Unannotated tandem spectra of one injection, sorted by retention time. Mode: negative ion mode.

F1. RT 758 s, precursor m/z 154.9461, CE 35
154.9461(100.0);76.9689(1.0);136.9347(0.6)

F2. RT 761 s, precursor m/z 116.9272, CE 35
116.9272(100.0);99.9245(22.2);73.0282(3.4)

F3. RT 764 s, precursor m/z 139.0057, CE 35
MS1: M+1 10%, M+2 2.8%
78.9577(100.0);73.0281(46.2);113.9336(9.4);57.6936(7.1);56.3339(6.9)

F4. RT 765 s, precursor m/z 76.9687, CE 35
76.9686(100.0);59.9658(0.8)

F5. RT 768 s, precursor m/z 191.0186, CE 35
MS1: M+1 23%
111.0074(100.0);87.0073(49.7);85.0282(37.1);191.0186(9.9);129.0178(6.9)

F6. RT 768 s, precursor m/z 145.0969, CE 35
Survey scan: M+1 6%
145.0968(100.0);101.0594(5.2);83.0488(2.9);56.9943(2.0);143.0545(1.3)

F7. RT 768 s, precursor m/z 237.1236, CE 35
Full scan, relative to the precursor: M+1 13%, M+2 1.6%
237.1237(100.0);193.1335(15.6);218.9096(8.0);78.9577(5.7);150.1270(3.2);193.1171(2.4);163.8173(2.0);204.7583(2.0);92.9431(1.8);61.0431(1.7)

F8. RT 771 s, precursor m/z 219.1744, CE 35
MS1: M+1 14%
219.1745(100.0);78.9577(2.0);53.0426(0.7)

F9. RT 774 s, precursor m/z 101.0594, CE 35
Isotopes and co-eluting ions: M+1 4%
101.0594(100.0);56.9944(6.6);60.9916(3.4);62.0901(1.1)

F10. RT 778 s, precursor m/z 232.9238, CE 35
214.9122(100.0);232.9239(72.4)

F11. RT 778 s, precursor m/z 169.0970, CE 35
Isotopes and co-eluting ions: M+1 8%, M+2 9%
169.0971(100.0);71.0124(6.7);125.0962(3.2);116.8636(2.1)

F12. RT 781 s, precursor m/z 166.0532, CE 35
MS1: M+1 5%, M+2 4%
166.0531(100.0);79.9559(34.8);80.9638(2.9)

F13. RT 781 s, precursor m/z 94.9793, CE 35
76.9687(100.0);94.9793(55.4)

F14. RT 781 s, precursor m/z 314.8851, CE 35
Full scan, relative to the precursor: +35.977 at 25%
314.8855(100.0);296.8751(83.2);274.8915(14.1);296.8447(7.5);308.7430(5.2);108.0295(4.3);147.0745(4.2)

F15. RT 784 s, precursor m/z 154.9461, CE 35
154.9462(100.0);76.9688(1.0);136.9351(0.7)

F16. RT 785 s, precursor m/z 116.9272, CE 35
116.9271(100.0);99.9244(20.7);73.0281(3.9);60.9917(0.6)

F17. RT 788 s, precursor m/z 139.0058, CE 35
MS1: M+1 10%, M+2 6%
78.9577(100.0);73.0281(47.3);113.9338(14.8);97.0586(10.8)

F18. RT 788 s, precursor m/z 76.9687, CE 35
76.9686(100.0);59.9658(0.7)

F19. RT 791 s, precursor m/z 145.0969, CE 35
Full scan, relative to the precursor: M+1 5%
145.0969(100.0);101.0591(11.7);83.0489(7.7);56.9944(7.0)

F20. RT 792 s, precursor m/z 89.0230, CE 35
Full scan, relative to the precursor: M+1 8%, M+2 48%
89.0230(100.0);86.6319(6.5);56.7547(5.5);50.1776(5.5)

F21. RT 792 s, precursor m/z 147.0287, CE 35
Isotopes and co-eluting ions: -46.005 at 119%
147.0281(100.0);87.0072(71.6);129.0180(55.5);85.0281(45.2);119.9782(25.4);59.9490(25.2);81.9794(19.9)

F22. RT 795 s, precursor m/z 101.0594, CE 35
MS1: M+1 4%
76.6444(100.0);95.7577(96.0);55.1678(86.3)

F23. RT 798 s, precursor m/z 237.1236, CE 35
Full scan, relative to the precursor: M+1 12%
237.1240(100.0);193.1336(17.3);218.9103(10.1);78.9577(4.0);157.0485(2.1);218.9310(2.0)

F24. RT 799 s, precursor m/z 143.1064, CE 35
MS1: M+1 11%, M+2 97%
143.1064(100.0);99.0436(11.5);78.9989(4.2);97.0644(3.2);124.8691(3.1);67.9477(3.1)

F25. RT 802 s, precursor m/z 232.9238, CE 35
214.9121(100.0);232.9237(63.8)

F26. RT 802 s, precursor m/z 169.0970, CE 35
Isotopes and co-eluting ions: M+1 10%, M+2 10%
169.0971(100.0);125.0959(9.1);71.0125(6.4);68.0127(2.3);82.0288(2.3)

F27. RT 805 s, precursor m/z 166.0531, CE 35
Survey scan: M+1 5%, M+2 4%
166.0531(100.0);79.9559(37.0);80.9638(2.7)

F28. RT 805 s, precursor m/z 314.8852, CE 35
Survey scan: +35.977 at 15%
314.8853(100.0);296.8748(87.1);274.8914(12.7);169.0970(4.7);264.0705(3.9)

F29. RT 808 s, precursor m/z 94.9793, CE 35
76.9686(100.0);94.9792(55.0)

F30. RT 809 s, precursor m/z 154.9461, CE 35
154.9461(100.0);76.9681(1.1);136.9355(0.7)

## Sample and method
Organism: Mus musculus
Instrument: Thermo Q Exactive Orbitrap
Method: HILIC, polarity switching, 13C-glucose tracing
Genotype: wild type
Material: placenta
Run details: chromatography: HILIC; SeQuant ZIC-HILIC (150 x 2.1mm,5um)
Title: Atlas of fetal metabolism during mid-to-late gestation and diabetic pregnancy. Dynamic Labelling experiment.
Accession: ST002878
